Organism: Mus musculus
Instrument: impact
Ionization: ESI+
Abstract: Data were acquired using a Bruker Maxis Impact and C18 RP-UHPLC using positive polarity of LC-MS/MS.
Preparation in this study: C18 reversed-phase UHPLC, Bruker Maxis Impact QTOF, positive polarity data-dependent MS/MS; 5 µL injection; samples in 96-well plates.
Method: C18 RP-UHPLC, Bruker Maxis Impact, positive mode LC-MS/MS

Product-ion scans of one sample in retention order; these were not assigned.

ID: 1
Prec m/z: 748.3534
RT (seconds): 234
peak_mz,height
183.144,0.46
185.087,0.13
203.097,0.11
205.092,0.11
211.139,0.50
316.125,0.13
318.174,0.21
415.225,1.00
416.228,0.28
546.262,0.15
//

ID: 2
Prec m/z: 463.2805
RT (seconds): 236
peak_mz,height
86.094,0.21
120.077,1.00
121.080,0.09
191.113,0.89
192.116,0.11
219.107,0.38
220.110,0.05
233.159,0.10
245.180,0.20
261.153,0.04
//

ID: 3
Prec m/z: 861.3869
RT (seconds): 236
peak_mz,height
136.072,0.17
157.092,0.10
185.087,0.23
253.112,0.16
299.131,0.39
327.126,0.53
328.128,0.11
350.162,1.00
351.166,0.21
426.192,0.14
//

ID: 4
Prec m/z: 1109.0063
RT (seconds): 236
peak_mz,height
183.144,0.13
211.139,0.20
212.097,0.34
415.224,0.83
416.227,0.20
845.392,0.12
950.937,0.46
951.439,0.40
951.940,0.24
1109.007,1.00
//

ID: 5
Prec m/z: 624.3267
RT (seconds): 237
peak_mz,height
475.983,0.02
477.977,0.04
539.993,0.10
558.003,0.04
622.014,1.00
//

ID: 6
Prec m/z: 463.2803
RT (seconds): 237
peak_mz,height
86.094,0.22
120.077,1.00
121.080,0.09
132.098,0.03
191.112,0.76
192.115,0.12
219.107,0.30
220.110,0.04
233.159,0.09
245.179,0.15
//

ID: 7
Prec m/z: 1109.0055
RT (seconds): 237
peak_mz,height
183.144,0.17
211.138,0.24
212.097,0.42
415.224,1.00
416.227,0.23
422.230,0.14
950.936,0.49
951.437,0.41
951.939,0.24
1109.006,0.92
//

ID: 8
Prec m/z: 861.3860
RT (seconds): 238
peak_mz,height
136.072,0.25
157.093,0.12
185.086,0.29
253.110,0.21
299.131,0.45
327.125,0.54
328.128,0.13
350.162,1.00
351.165,0.22
426.191,0.15
//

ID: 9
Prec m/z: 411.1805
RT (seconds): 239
peak_mz,height
117.030,0.06
119.045,0.06
145.024,0.41
147.039,0.50
148.043,0.05
149.055,0.05
177.049,1.00
178.053,0.10
218.112,0.05
235.138,0.07
//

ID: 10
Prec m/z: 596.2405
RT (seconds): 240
peak_mz,height
126.018,0.15
208.057,0.14
227.136,0.12
319.232,0.16
337.243,0.46
338.246,0.11
462.255,1.00
463.256,0.28
464.257,0.06
480.265,0.06
//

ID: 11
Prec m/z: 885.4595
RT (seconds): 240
peak_mz,height
101.067,0.41
136.071,0.57
249.153,1.00
277.145,0.35
351.192,0.34
405.201,0.46
462.222,0.31
747.390,0.33
772.375,0.80
885.462,0.85
//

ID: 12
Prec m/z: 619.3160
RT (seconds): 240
peak_mz,height
120.077,0.70
217.126,0.29
219.142,1.00
227.096,0.33
245.121,0.18
247.136,0.65
326.161,0.28
351.193,0.23
460.734,0.24
539.991,0.20
//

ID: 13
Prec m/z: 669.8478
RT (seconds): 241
peak_mz,height
86.093,0.39
143.114,0.26
226.112,0.63
244.085,0.24
245.180,0.22
355.152,1.00
357.167,0.24
454.216,0.75
567.296,0.28
624.315,0.27
//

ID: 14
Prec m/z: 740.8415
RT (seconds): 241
peak_mz,height
70.064,0.11
166.080,0.13
185.087,0.13
217.126,0.27
226.148,0.27
233.088,0.31
245.120,0.16
263.131,1.00
264.134,0.18
714.362,0.12
//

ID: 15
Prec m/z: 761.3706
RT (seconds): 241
peak_mz,height
120.076,0.54
219.142,0.59
247.135,0.51
323.161,0.62
392.182,1.00
410.195,0.44
485.225,0.44
640.348,0.50
682.328,0.46
747.847,0.47
//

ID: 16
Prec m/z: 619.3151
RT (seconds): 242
peak_mz,height
120.076,0.83
204.127,0.16
217.126,0.34
219.142,1.00
220.145,0.16
227.095,0.44
245.120,0.22
247.136,0.55
326.161,0.34
351.192,0.26
//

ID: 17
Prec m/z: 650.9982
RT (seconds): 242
peak_mz,height
120.076,1.00
141.097,0.15
169.091,0.21
199.100,0.15
217.126,0.33
219.142,0.91
227.094,0.37
245.121,0.16
247.136,0.45
326.160,0.19
//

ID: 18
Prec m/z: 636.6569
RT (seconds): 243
peak_mz,height
110.067,0.18
244.084,0.13
266.117,0.25
322.176,0.13
323.136,0.21
355.151,0.18
395.683,0.21
408.221,0.23
436.217,1.00
437.218,0.24
//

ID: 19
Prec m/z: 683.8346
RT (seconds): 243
peak_mz,height
120.076,0.73
129.096,0.22
169.091,0.18
199.102,0.19
217.125,0.33
219.141,1.00
227.094,0.36
245.117,0.26
247.136,0.69
326.161,0.31
//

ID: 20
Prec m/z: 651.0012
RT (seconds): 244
peak_mz,height
120.077,1.00
169.091,0.19
199.102,0.19
217.127,0.39
219.143,0.84
227.096,0.39
230.107,0.18
245.121,0.19
247.137,0.38
326.162,0.19
//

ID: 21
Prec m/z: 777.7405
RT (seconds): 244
peak_mz,height
86.095,0.23
131.114,0.33
136.071,0.33
225.117,0.22
242.143,1.00
249.152,0.29
277.147,0.19
292.122,0.19
405.203,0.60
530.326,0.21
//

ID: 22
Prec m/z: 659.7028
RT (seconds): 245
peak_mz,height
129.098,0.77
136.071,1.00
159.087,0.33
231.163,0.32
329.711,0.30
339.192,0.47
343.707,0.29
464.275,0.30
476.272,0.60
589.354,0.42
//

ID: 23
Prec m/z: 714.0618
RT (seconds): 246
peak_mz,height
129.099,0.88
130.062,0.27
159.087,1.00
200.135,0.35
231.164,0.23
315.141,0.29
620.828,0.45
621.333,0.31
677.372,0.42
677.874,0.36
//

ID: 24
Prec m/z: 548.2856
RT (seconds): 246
peak_mz,height
120.078,1.00
129.099,0.23
186.119,0.12
199.103,0.12
217.128,0.25
227.098,0.23
245.123,0.11
267.143,0.38
295.137,0.24
326.164,0.11
//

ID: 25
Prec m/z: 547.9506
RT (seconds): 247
peak_mz,height
120.078,1.00
129.099,0.20
186.120,0.12
199.104,0.11
217.128,0.23
227.098,0.23
245.123,0.10
267.143,0.33
295.137,0.23
326.165,0.10
//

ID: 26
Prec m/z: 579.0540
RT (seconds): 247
peak_mz,height
120.078,1.00
129.099,0.15
199.103,0.17
217.129,0.25
219.143,0.11
227.097,0.28
245.122,0.10
267.143,0.36
295.137,0.27
326.164,0.10
//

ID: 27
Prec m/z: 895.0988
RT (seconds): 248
peak_mz,height
315.139,0.63
323.165,0.43
355.227,1.00
392.185,0.54
410.195,0.44
541.302,0.38
640.352,0.80
641.358,0.33
669.360,0.59
768.423,0.60
//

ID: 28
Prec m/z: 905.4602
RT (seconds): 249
peak_mz,height
217.128,0.16
227.098,0.38
245.123,0.17
326.164,0.39
471.215,0.17
491.241,1.00
492.244,0.26
735.358,0.67
736.362,0.26
905.460,0.34
//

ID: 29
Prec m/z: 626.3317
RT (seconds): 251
peak_mz,height
120.078,0.18
217.129,0.08
219.145,0.17
227.099,0.05
247.138,0.09
365.212,0.06
540.999,0.12
622.017,0.08
623.020,1.00
624.021,0.27
//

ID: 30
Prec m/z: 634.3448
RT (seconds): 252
peak_mz,height
86.095,0.07
136.073,1.00
137.075,0.11
175.114,0.09
249.155,0.47
250.158,0.09
277.150,0.15
334.169,0.21
371.187,0.06
529.335,0.08
//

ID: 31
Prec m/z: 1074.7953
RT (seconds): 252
peak_mz,height
203.080,0.40
233.145,1.00
304.182,0.37
369.170,0.33
708.037,0.37
797.920,0.33
798.419,0.39
860.106,0.59
860.442,0.90
860.774,0.56
//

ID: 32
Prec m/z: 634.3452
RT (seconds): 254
peak_mz,height
86.095,0.09
120.076,0.06
136.072,1.00
137.076,0.11
221.087,0.07
249.154,0.51
250.161,0.08
277.150,0.20
334.169,0.20
529.336,0.09
//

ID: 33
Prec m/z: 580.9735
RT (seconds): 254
peak_mz,height
120.078,1.00
129.098,0.24
199.103,0.13
217.128,0.43
227.097,0.39
245.123,0.22
267.143,0.51
295.137,0.23
326.166,0.15
516.783,0.16
//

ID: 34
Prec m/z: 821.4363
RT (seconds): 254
peak_mz,height
143.115,0.16
226.114,0.50
355.154,0.51
454.220,0.23
727.874,0.16
736.385,1.00
736.888,0.90
737.388,0.44
737.887,0.15
821.435,0.16
//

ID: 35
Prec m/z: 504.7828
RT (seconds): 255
peak_mz,height
86.095,0.15
101.069,0.10
136.072,1.00
183.145,0.53
211.139,0.30
249.155,0.31
264.128,0.13
339.196,0.59
340.199,0.14
502.256,0.16
//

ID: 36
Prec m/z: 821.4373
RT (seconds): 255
peak_mz,height
198.120,0.15
226.114,0.56
355.155,0.51
358.193,0.20
454.222,0.21
727.873,0.18
736.385,1.00
736.886,0.85
737.389,0.41
821.438,0.15
//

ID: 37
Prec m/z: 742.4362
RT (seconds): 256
peak_mz,height
155.078,0.49
183.145,0.48
211.140,0.82
284.134,0.28
302.144,0.30
324.221,0.43
399.193,0.29
441.299,1.00
625.359,0.29
742.438,0.48
//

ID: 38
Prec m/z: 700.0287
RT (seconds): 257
peak_mz,height
120.078,1.00
217.128,0.31
227.098,0.28
245.120,0.12
267.143,0.71
295.138,0.54
326.163,0.15
394.204,0.13
694.860,0.16
695.363,0.14
//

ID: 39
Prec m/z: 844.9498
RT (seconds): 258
peak_mz,height
183.146,0.56
211.139,0.51
216.093,0.92
217.077,1.00
234.102,0.79
242.144,0.66
347.185,0.42
557.319,0.82
615.316,0.47
615.819,0.38
//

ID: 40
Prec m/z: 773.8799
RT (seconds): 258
peak_mz,height
120.077,0.23
245.122,0.15
267.145,0.27
295.140,0.36
376.216,0.21
394.205,0.22
473.266,1.00
474.269,0.45
475.268,0.14
747.364,0.14
//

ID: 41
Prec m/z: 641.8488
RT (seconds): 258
peak_mz,height
101.069,0.24
130.062,0.46
159.088,1.00
297.148,0.35
298.110,0.19
315.139,0.19
384.180,0.68
410.230,0.21
497.261,0.60
610.343,0.31
//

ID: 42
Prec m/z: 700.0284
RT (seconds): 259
peak_mz,height
120.077,1.00
217.130,0.33
227.096,0.32
245.121,0.19
267.144,0.80
268.150,0.17
295.138,0.53
326.161,0.20
394.202,0.19
695.359,0.19
//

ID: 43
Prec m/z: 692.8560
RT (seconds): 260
peak_mz,height
120.078,0.84
227.098,0.29
267.144,1.00
268.147,0.21
295.138,0.96
296.142,0.21
326.165,0.28
351.196,0.18
394.205,0.28
676.355,0.38
//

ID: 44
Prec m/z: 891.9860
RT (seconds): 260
peak_mz,height
136.072,0.60
169.129,0.22
181.093,0.41
197.124,0.19
292.123,1.00
342.232,0.39
421.164,0.63
681.405,0.30
681.907,0.23
891.987,0.73
//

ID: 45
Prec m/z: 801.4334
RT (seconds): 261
peak_mz,height
130.046,0.30
147.073,1.00
183.145,0.30
211.139,0.42
217.076,0.22
260.153,0.83
324.221,0.22
470.288,0.60
615.314,0.23
671.860,0.19
//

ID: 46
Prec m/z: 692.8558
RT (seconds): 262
peak_mz,height
120.078,0.92
227.098,0.32
267.143,1.00
268.146,0.21
295.138,0.88
296.140,0.21
326.165,0.26
351.196,0.22
394.204,0.25
676.353,0.34
//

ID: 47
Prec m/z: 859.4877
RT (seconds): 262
peak_mz,height
169.130,0.69
197.125,0.54
230.109,0.61
258.103,1.00
437.195,0.40
615.859,0.40
730.938,0.56
731.440,0.46
850.481,0.42
859.488,0.91
//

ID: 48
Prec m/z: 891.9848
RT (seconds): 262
peak_mz,height
136.072,0.74
169.130,0.33
181.093,0.52
183.143,0.29
292.124,1.00
342.230,0.45
421.163,0.56
681.405,0.34
681.910,0.34
891.983,0.76
//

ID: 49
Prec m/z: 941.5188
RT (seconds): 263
peak_mz,height
136.072,0.36
181.093,0.22
292.123,0.62
421.163,0.52
441.298,0.22
730.363,0.18
730.939,0.20
825.937,0.18
826.439,0.16
941.519,1.00
//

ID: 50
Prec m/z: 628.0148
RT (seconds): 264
peak_mz,height
86.094,0.27
136.072,1.00
169.129,0.30
181.092,0.58
197.124,0.20
231.164,0.34
275.097,0.18
292.122,0.77
293.125,0.14
421.163,0.38
//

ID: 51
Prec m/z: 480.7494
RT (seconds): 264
peak_mz,height
86.094,0.09
119.046,0.12
136.072,1.00
137.075,0.09
147.041,0.11
169.130,0.10
181.092,0.32
292.122,0.24
421.162,0.10
457.722,0.11
//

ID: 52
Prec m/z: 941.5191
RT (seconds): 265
peak_mz,height
136.072,0.43
181.093,0.28
292.123,0.75
421.163,0.59
441.299,0.25
730.363,0.20
730.939,0.22
825.937,0.19
826.438,0.17
941.519,1.00
//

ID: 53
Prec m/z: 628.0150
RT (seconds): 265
peak_mz,height
86.095,0.27
136.072,1.00
169.130,0.30
181.093,0.54
183.144,0.16
197.123,0.20
231.165,0.34
275.096,0.18
292.123,0.75
421.164,0.33
//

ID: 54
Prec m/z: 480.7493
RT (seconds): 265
peak_mz,height
119.047,0.10
120.078,0.10
136.072,1.00
147.040,0.09
169.128,0.12
181.093,0.25
275.095,0.08
292.122,0.17
421.160,0.09
457.722,0.11
//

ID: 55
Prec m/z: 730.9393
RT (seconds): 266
peak_mz,height
169.130,1.00
197.124,0.72
510.792,0.22
511.293,0.19
559.319,0.27
559.819,0.20
615.859,0.29
616.360,0.23
672.400,0.19
730.940,0.38
//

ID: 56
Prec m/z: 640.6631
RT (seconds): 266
peak_mz,height
119.046,0.08
136.072,1.00
137.075,0.06
147.040,0.07
169.129,0.12
181.093,0.33
258.072,0.05
275.093,0.06
292.122,0.24
421.166,0.06
//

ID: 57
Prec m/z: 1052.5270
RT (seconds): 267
peak_mz,height
227.098,0.22
326.165,0.31
491.241,1.00
492.244,0.26
562.291,0.16
570.282,0.19
735.358,0.90
736.361,0.40
806.394,0.25
1052.528,0.74
//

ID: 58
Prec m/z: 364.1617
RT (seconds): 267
peak_mz,height
72.079,0.05
103.052,0.22
120.078,1.00
121.080,0.10
262.120,0.06
275.121,0.05
285.121,0.05
317.133,0.06
326.137,0.47
349.142,0.07
//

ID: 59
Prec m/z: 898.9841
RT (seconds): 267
peak_mz,height
136.073,0.26
169.129,0.36
197.123,0.32
279.128,0.87
307.123,1.00
342.232,0.54
436.163,0.56
681.404,0.40
681.907,0.45
898.983,0.74
//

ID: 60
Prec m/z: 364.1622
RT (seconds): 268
peak_mz,height
103.052,0.20
120.078,1.00
121.081,0.07
235.087,0.04
262.119,0.09
285.119,0.04
317.130,0.06
326.137,0.36
340.132,0.04
349.143,0.06
//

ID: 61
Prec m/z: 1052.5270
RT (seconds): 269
peak_mz,height
227.098,0.29
326.165,0.33
471.215,0.16
491.241,1.00
492.244,0.26
570.282,0.16
735.357,0.83
736.361,0.38
806.394,0.21
1052.527,0.56
//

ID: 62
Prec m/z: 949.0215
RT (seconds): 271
peak_mz,height
169.130,0.29
197.125,0.34
231.166,0.28
279.129,0.92
307.124,0.94
436.164,0.58
441.299,0.35
730.939,0.36
731.440,0.30
949.021,1.00
//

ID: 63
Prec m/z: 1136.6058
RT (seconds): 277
peak_mz,height
147.073,0.07
260.155,0.08
342.173,0.11
455.255,0.15
601.322,1.00
602.325,0.36
603.330,0.07
638.335,0.09
700.387,0.07
1032.591,0.11
//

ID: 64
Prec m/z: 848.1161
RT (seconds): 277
peak_mz,height
183.145,0.30
187.140,0.92
211.139,0.43
215.135,0.45
342.232,1.00
343.235,0.21
431.206,0.14
844.472,0.12
844.969,0.22
845.474,0.16
//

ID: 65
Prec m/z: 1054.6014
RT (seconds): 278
peak_mz,height
136.072,0.20
199.176,0.16
227.170,0.30
292.123,0.32
421.164,0.30
441.298,0.27
518.287,0.21
647.327,0.58
648.331,0.19
1054.601,1.00
//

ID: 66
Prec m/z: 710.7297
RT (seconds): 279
peak_mz,height
70.065,0.23
86.094,0.68
136.072,0.87
181.093,0.38
199.176,1.00
227.170,0.83
231.166,0.56
258.102,0.20
292.123,0.50
647.328,0.26
//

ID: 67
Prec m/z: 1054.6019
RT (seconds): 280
peak_mz,height
136.072,0.30
199.176,0.26
227.171,0.45
292.123,0.50
421.164,0.45
441.299,0.33
518.287,0.24
647.328,0.76
648.331,0.23
1054.601,1.00
//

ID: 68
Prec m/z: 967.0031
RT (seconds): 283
peak_mz,height
227.097,0.71
235.138,0.28
296.191,0.31
326.164,0.44
342.174,0.33
455.255,0.40
475.213,0.85
583.312,1.00
584.315,0.34
638.339,0.43
//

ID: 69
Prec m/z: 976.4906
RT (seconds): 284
peak_mz,height
136.072,0.75
217.128,0.76
227.098,0.30
235.139,1.00
245.123,0.61
263.133,0.65
340.154,0.54
475.212,0.41
700.344,0.31
710.022,0.32
//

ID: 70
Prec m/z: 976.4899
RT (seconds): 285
peak_mz,height
136.072,0.69
217.128,0.73
235.138,1.00
245.122,0.53
263.134,0.59
340.155,0.46
475.211,0.38
700.346,0.35
709.685,0.29
710.354,0.30
//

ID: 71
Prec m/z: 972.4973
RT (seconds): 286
peak_mz,height
136.072,0.89
217.129,1.00
227.097,0.53
235.138,0.99
245.122,0.58
263.134,0.73
340.154,0.84
360.183,0.36
475.213,0.77
583.312,0.62
//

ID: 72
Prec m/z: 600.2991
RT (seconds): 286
peak_mz,height
120.078,1.00
166.081,0.30
199.103,0.22
217.128,0.32
227.098,0.46
245.123,0.35
267.143,0.44
295.138,0.57
326.165,0.16
394.205,0.25
//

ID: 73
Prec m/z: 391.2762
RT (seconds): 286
peak_mz,height
133.098,0.16
135.113,0.22
145.097,0.15
147.112,0.28
159.113,0.50
161.129,0.24
173.128,0.21
337.246,0.22
355.256,1.00
356.259,0.25
//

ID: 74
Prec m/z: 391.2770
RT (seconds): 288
peak_mz,height
135.114,0.30
145.100,0.29
147.114,0.38
159.113,0.70
161.129,0.44
195.135,0.26
199.143,0.32
213.158,0.25
337.247,0.32
355.255,1.00
//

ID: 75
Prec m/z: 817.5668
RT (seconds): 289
peak_mz,height
86.094,0.10
120.077,0.12
129.100,0.07
173.126,0.08
201.118,0.08
337.249,0.13
355.256,1.00
356.258,0.20
373.266,0.43
374.270,0.21
//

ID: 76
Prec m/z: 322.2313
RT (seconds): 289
peak_mz,height
122.058,0.05
123.064,0.05
136.073,0.04
179.127,0.10
192.132,0.03
262.211,0.09
290.206,0.52
291.209,0.08
304.218,0.02
322.231,1.00
//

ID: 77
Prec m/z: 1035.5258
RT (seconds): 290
peak_mz,height
120.078,0.26
226.114,0.16
323.164,0.40
392.185,0.58
410.195,0.30
491.251,0.37
526.258,0.18
640.355,1.00
641.356,0.34
673.323,0.16
//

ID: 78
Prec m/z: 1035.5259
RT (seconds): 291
peak_mz,height
120.078,0.23
295.135,0.15
323.165,0.36
392.185,0.57
395.219,0.17
410.196,0.35
491.252,0.30
640.353,1.00
641.358,0.25
673.321,0.15
//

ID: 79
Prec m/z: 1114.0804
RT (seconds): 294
peak_mz,height
197.125,0.31
227.097,0.52
326.164,0.72
455.258,0.30
475.214,1.00
583.314,0.89
640.352,0.75
641.353,0.32
728.380,0.35
1057.518,0.46
//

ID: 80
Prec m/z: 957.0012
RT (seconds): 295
peak_mz,height
227.097,0.74
249.122,0.31
326.165,0.50
340.155,0.64
453.238,0.32
455.255,0.31
475.214,0.91
583.314,1.00
584.314,0.32
638.339,0.40
//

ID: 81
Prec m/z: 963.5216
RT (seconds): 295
peak_mz,height
136.072,0.49
169.130,0.43
197.123,0.41
226.112,0.46
227.098,0.76
235.138,0.42
326.164,0.60
340.155,0.89
475.212,1.00
583.312,0.64
//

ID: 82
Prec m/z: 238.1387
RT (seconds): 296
peak_mz,height
108.077,0.04
109.063,0.11
119.081,0.04
121.087,0.05
136.108,0.30
137.089,0.04
148.071,0.18
178.119,1.00
179.121,0.14
238.139,0.11
//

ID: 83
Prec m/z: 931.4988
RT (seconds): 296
peak_mz,height
136.072,0.54
143.115,0.97
169.129,0.57
231.165,0.99
233.123,0.74
613.791,0.49
649.308,1.00
649.811,0.56
722.843,0.53
779.382,0.55
//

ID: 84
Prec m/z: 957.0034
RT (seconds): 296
peak_mz,height
217.129,0.35
226.113,0.43
227.098,0.94
326.166,0.61
340.155,0.71
455.257,0.47
475.213,1.00
583.311,0.87
584.314,0.39
638.339,0.42
//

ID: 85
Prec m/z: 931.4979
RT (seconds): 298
peak_mz,height
136.072,0.73
143.114,0.99
169.130,0.64
171.109,0.56
231.166,1.00
233.124,0.82
261.118,0.61
649.310,0.95
649.812,0.75
722.842,0.61
//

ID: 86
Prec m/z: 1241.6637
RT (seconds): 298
peak_mz,height
441.298,1.00
649.309,0.81
730.940,0.75
734.359,0.69
864.435,0.79
864.935,0.81
1131.055,0.68
1131.555,0.85
1151.672,0.85
1241.660,0.69
//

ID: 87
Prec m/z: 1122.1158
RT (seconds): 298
peak_mz,height
136.073,0.71
169.130,0.85
197.124,0.89
231.166,0.62
310.206,0.88
421.163,0.64
441.297,0.83
730.939,1.00
731.441,0.77
1008.529,0.65
//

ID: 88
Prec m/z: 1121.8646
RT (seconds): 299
peak_mz,height
120.078,0.67
136.072,0.79
169.129,0.98
197.124,0.88
213.155,0.67
310.207,1.00
421.164,0.67
441.300,0.76
730.938,0.93
731.443,0.73
//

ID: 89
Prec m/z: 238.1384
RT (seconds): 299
peak_mz,height
109.061,0.08
119.082,0.06
121.086,0.04
136.109,0.25
137.094,0.07
148.072,0.17
150.123,0.06
178.119,1.00
179.121,0.08
238.140,0.13
//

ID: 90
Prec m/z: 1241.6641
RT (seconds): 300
peak_mz,height
441.299,0.98
635.843,0.73
730.940,1.00
731.441,0.75
808.395,0.71
864.436,0.84
864.940,0.73
920.975,0.80
1131.556,0.85
1151.676,0.82
//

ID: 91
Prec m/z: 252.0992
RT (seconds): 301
peak_mz,height
177.020,0.31
190.028,0.15
204.044,0.39
205.051,0.94
206.058,0.45
220.074,1.00
221.081,0.73
222.053,0.62
237.078,0.13
252.100,0.09
//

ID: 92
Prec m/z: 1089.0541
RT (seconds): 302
peak_mz,height
120.078,0.28
187.141,0.24
323.165,0.50
392.186,0.65
395.220,0.23
410.198,0.37
491.251,0.44
526.260,0.22
640.354,1.00
641.356,0.36
//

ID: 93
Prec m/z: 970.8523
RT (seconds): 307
peak_mz,height
183.145,0.53
211.140,0.56
219.075,0.48
231.166,1.00
339.196,0.91
344.121,0.46
410.233,0.44
441.300,0.54
656.296,0.58
730.941,0.43
//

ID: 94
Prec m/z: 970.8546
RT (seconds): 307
peak_mz,height
169.130,0.47
183.145,0.55
211.139,0.58
219.076,0.49
231.166,1.00
339.196,0.96
344.121,0.49
410.233,0.48
441.299,0.53
656.295,0.57
//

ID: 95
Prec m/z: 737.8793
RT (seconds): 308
peak_mz,height
86.094,0.49
136.072,0.53
171.072,0.97
183.145,0.56
211.139,0.28
219.075,1.00
231.164,0.28
247.069,0.23
339.195,0.37
410.232,0.31
//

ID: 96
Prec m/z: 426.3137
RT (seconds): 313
peak_mz,height
145.097,0.05
147.113,0.07
159.112,0.05
199.145,0.06
213.160,0.06
245.150,0.07
337.246,0.06
355.256,1.00
356.260,0.33
373.266,0.12
//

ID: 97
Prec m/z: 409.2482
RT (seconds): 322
peak_mz,height
195.117,0.04
407.232,0.22
409.249,1.00
//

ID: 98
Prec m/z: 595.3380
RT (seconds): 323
peak_mz,height
124.072,0.06
180.098,1.00
181.102,0.13
303.165,0.47
304.166,0.07
343.157,0.06
344.165,0.05
345.171,0.04
468.240,0.07
470.256,0.04
//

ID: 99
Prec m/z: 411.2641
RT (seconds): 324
peak_mz,height
281.128,0.01
337.225,0.02
409.247,0.17
411.265,1.00
//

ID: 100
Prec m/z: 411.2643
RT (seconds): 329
peak_mz,height
409.248,0.72
411.263,1.00
//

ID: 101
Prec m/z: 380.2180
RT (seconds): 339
peak_mz,height
95.083,0.05
123.078,0.04
123.113,0.06
139.108,0.05
151.072,1.00
152.075,0.08
177.088,0.06
191.104,0.29
205.120,0.09
230.153,0.11
//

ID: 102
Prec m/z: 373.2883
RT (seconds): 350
peak_mz,height
81.068,0.09
95.085,0.16
97.064,0.04
109.099,0.09
121.098,0.06
123.114,0.08
268.258,1.00
269.264,0.20
355.255,0.05
373.291,0.06
//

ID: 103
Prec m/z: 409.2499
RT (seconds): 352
peak_mz,height
141.123,0.11
155.139,0.12
353.192,0.12
355.200,0.12
355.279,0.17
371.206,0.28
373.291,0.10
407.232,1.00
409.248,0.64
//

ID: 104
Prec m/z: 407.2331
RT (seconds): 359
peak_mz,height
121.099,0.04
195.132,0.05
215.178,0.04
269.133,0.06
357.275,0.13
405.210,0.05
407.233,1.00
//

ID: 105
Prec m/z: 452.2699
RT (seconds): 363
peak_mz,height
83.084,0.03
109.097,0.04
121.100,0.04
135.111,0.05
149.129,0.04
219.208,0.04
280.257,0.14
311.252,1.00
312.256,0.28
393.260,0.04
//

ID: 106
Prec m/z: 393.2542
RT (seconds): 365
peak_mz,height
369.191,0.04
391.240,0.24
393.256,1.00
//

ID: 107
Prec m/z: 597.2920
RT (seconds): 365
peak_mz,height
98.982,0.09
124.120,0.05
155.007,0.15
261.035,0.06
263.231,0.04
337.266,1.00
338.270,0.23
//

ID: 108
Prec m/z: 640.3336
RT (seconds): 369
peak_mz,height
152.066,0.09
188.088,0.34
206.098,0.09
220.033,0.10
294.069,0.19
337.267,1.00
338.267,0.28
538.287,0.15
556.295,0.64
557.298,0.23
//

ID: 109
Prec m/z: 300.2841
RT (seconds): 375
peak_mz,height
82.069,0.03
83.084,0.04
95.083,0.05
96.081,0.04
252.264,0.43
253.265,0.07
264.264,0.38
265.262,0.04
282.274,1.00
283.277,0.18
//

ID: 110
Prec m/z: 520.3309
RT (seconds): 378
peak_mz,height
86.095,0.04
104.105,0.21
124.997,0.06
184.070,1.00
185.073,0.07
258.104,0.03
337.270,0.04
502.322,0.04
520.330,0.20
//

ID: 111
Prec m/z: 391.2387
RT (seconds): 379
peak_mz,height
95.085,0.04
263.231,0.05
391.237,1.00
//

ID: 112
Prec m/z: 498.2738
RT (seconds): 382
peak_mz,height
98.980,0.04
124.996,0.03
155.009,0.07
173.019,0.06
184.070,1.00
185.072,0.06
313.269,0.53
314.270,0.14
315.272,0.04
327.269,0.04
//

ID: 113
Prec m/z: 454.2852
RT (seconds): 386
peak_mz,height
155.007,0.03
239.233,0.03
282.274,0.14
283.277,0.03
313.268,1.00
314.272,0.25
315.273,0.02
//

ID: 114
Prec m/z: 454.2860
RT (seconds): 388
peak_mz,height
109.099,0.02
155.007,0.05
216.059,0.02
282.274,0.19
283.276,0.03
313.268,1.00
314.271,0.23
315.273,0.03
//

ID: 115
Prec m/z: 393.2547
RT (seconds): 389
peak_mz,height
327.183,0.03
345.189,0.02
391.239,1.00
393.254,0.78
//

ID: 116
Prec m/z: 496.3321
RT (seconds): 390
peak_mz,height
86.095,0.04
104.105,0.17
124.997,0.07
184.070,1.00
185.073,0.06
258.106,0.03
313.269,0.05
478.323,0.05
496.333,0.17
//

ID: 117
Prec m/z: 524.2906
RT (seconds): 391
peak_mz,height
88.038,0.06
98.982,0.09
155.007,0.13
173.018,0.11
265.247,0.07
339.284,1.00
340.287,0.25
341.291,0.04
352.278,0.14
353.281,0.04
//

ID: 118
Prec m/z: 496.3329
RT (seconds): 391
peak_mz,height
86.096,0.05
104.105,0.18
124.999,0.08
184.070,1.00
313.263,0.04
353.193,0.04
496.331,0.17
//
